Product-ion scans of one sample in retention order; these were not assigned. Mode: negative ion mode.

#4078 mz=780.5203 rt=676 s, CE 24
60.8858:7 61.9870:100 92.0719:19 92.0774:17 269.8678:9 281.2506:13 319.2295:13 353.4166:10

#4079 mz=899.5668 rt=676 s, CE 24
83.8978:29 92.0723:58 125.9479:32 141.8476:36 191.8286:36 241.0135:41 310.2230:34 577.9908:44 899.5594:100

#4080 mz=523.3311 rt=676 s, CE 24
55.0382:6 61.9871:100 65.8881:7 92.0717:10 92.0765:18 146.8340:8 239.8946:8 373.8059:8 391.2344:54 392.2365:15 442.2719:9

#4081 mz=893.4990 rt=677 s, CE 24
400.2260:41 500.2845:45 547.3835:37 557.5526:40 601.6859:44 835.5309:100 836.5355:45

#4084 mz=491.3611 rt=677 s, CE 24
61.9872:80 70.0107:68 85.9390:79 92.0723:100 126.0150:89 344.9585:78 457.2809:83

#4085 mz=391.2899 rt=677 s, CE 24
59.0125:100 61.9869:2 331.2680:2

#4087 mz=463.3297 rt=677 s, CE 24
59.0125:100 61.9870:38 71.8910:4 92.0726:9 92.0774:5 154.8738:5 175.0759:6 301.8488:6 461.3365:21

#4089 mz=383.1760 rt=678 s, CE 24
59.0126:100 61.9870:30 94.8690:11 288.1519:13 297.1528:30 323.1541:34 324.1547:15 325.1863:14

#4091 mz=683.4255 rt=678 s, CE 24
50.0191:14 61.9870:21 92.0758:47 115.9195:16 120.1336:18 120.9513:16 158.9751:27 168.0501:21 238.8995:21 268.8310:16 505.3203:100 506.3213:48 509.7386:21

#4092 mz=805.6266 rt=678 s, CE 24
70.9319:25 82.0041:26 197.0703:31 221.8353:30 221.8611:33 255.2344:50 281.2479:67 482.3087:34 627.5204:100 759.6179:41

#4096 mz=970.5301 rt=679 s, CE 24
78.9573:10 92.0726:11 241.0124:28 251.2117:9 283.2654:17 303.2339:12 397.2576:11 419.2589:17 526.3303:11 581.3047:12 647.2028:12 885.5557:100 886.5544:69 887.5609:23 903.4932:13

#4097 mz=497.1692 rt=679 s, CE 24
54.0564:13 81.9710:16 82.0591:21 92.0747:51 111.9175:16 133.1478:17 171.9836:25 233.7779:19 245.9412:16 497.1692:100

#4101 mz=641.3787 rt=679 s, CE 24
53.9819:38 53.9848:32 56.0806:31 79.0696:40 92.0718:97 92.0773:100 109.9728:40 182.1215:42 375.9140:55 463.2752:100 480.1862:47 505.3230:79 567.9896:50 595.3680:68

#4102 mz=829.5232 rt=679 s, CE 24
65.0088:5 92.0741:15 180.1598:7 255.2344:37 275.8950:7 281.2497:100 282.2531:19 409.4394:7 483.2729:7 686.8419:8 728.3315:7 747.5191:52 748.5167:27

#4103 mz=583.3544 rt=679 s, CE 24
82.9501:17 87.9570:16 95.9767:14 249.8768:16 285.2959:17 288.7837:21 344.2865:16 391.2346:100 392.2361:23 524.3350:25

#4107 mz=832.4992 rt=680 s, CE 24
61.9870:20 64.9143:3 82.9575:3 92.0727:7 92.0777:5 152.9955:13 191.8192:4 199.8238:4 255.2332:34 256.2367:6 281.2495:100 282.2525:24 295.2280:4 444.1680:4 483.2704:5 652.8885:4 721.6493:5 747.5193:47 748.5231:30 749.5275:7 768.9499:4 832.4919:10

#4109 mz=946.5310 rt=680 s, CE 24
146.0809:7 149.1524:8 187.0462:9 241.0122:41 241.0352:7 252.0983:8 281.2495:20 283.2627:11 417.2420:15 569.6227:10 579.2850:11 596.0253:8 640.5554:9 861.5526:100 862.5540:69 863.5601:14

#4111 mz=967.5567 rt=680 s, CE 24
92.0764:24 199.1418:11 230.2850:12 241.0118:27 303.2347:29 419.2543:16 452.4414:14 581.3247:14 744.3378:13 861.5471:14 885.5544:100 886.0004:13 886.5518:35

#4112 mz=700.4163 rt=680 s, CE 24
53.0451:3 61.9870:100 74.0568:4 78.8891:4 92.0764:7 155.0450:4 164.1266:4 239.8543:4

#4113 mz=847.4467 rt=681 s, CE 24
59.9815:17 61.9869:29 92.0708:28 92.0760:49 115.9195:18 155.0961:19 170.9809:18 187.1380:20 201.9226:23 241.0116:31 255.2327:39 281.2496:100 523.5632:27 644.4391:21 747.5202:26

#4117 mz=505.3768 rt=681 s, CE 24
59.0125:100 445.3555:8 459.3280:20 460.3319:7

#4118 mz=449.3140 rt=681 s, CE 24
61.9871:81 92.0712:70 92.0763:100 178.0620:54 187.1022:53 261.8686:58 269.0316:78

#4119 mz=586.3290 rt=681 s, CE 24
61.9870:100 92.0725:4 92.0774:4 94.0610:2 134.8963:2 160.9877:2 194.8834:3 198.7986:2 231.7730:2 255.2333:4 270.1357:3 392.2371:3 457.3745:3

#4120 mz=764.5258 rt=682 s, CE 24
61.9870:100 79.0701:29 92.0756:90 138.1455:31 188.1370:30 319.2293:97 345.2444:100 436.2796:55 478.2735:45 538.9920:38

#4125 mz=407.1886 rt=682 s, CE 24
123.9763:18 321.0140:24 325.1850:84 326.1866:26 339.2008:100 340.2044:25 372.1603:20

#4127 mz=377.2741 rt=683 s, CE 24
75.8838:37 92.0734:100 104.1111:34 154.9599:38 296.8122:36

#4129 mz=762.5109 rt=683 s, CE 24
61.9870:100 92.0742:51 109.0648:16 132.9355:17 189.1655:20 213.2669:17 329.1821:17 343.2282:34 479.7172:23 566.1467:17 599.0895:20 762.5212:24

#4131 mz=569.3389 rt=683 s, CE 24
61.9871:23 92.0759:18 163.0267:19 236.2304:18 391.2346:100 457.3084:19 523.3354:37

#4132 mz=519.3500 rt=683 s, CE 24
61.9867:28 85.8744:22 92.0743:37 324.1831:25 341.0755:31 459.3282:100 460.3347:30

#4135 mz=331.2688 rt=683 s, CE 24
92.0733:31 92.0788:17 323.0224:20 331.2682:100

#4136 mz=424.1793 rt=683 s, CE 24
51.9335:9 56.9941:10 61.9870:39 98.0871:11 116.9169:11 133.0256:12 146.9641:15 339.2009:100 340.2033:21

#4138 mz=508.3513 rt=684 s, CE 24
59.0124:66 61.9870:100 219.0805:5 312.6952:5 448.9925:6 461.3318:7

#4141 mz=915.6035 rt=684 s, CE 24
83.0238:15 92.0719:35 92.0778:30 128.9414:12 187.7783:13 277.1812:100 389.2340:62 479.2646:25 607.4028:73 608.4042:26 697.4324:59 698.4385:17 774.0886:15 816.8019:16 913.5822:21 915.6080:84

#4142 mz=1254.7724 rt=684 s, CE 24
92.0744:100 388.7658:23 394.2636:21 428.8241:25 681.5937:25 1213.5381:22

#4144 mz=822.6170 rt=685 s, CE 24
61.9871:100 72.0984:5 92.0735:12 301.2201:12 330.9871:6 354.6755:5 628.5254:6

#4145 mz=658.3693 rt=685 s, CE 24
61.9870:100 92.0732:7 97.1096:6 131.9238:5 224.9879:6 225.1399:6 289.7953:7 369.9635:7 420.2241:7 574.9880:7

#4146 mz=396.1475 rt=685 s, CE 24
56.0469:9 61.9871:80 68.0036:8 83.0491:12 252.9920:9 311.1691:100 312.1740:33 339.2005:16 396.1477:10

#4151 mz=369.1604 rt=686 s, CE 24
61.9869:100 76.0470:29 92.0735:66 287.9641:35 311.1691:86

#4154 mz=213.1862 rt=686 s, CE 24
59.0125:11 61.9869:12 83.0236:7 92.0730:11 167.8726:9 168.9888:14 179.8592:9 180.0334:17 180.8581:8 197.9919:16 213.1860:100

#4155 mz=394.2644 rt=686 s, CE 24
59.0125:100 60.0159:15 61.9870:44 91.9788:7 92.0744:10 216.8306:8 250.0112:8 298.1544:8 311.1689:37 311.2939:12 312.1728:11 325.1839:51 326.1876:15 336.9725:9

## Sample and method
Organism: Homo sapiens
MS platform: Thermo Q Exactive Orbitrap
Preparation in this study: Cells extracted with cold methanol (2e6 cells/mL), 30 min at -20C, clarified by centrifugation. Reversed-phase UPLC HSS T3, Q Exactive Orbitrap, top10 DDA, positive and negative modes; LipidSearch.
Sample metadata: genotype: IFITM3 overexpression; material: cultured cells; strain: THP1; group: THP1 Oe-IFITM3; chromatography: Reversed phase; ACQUITY UPLC HSS T3 (150 x 2.1mm,1.8um)
Dataset: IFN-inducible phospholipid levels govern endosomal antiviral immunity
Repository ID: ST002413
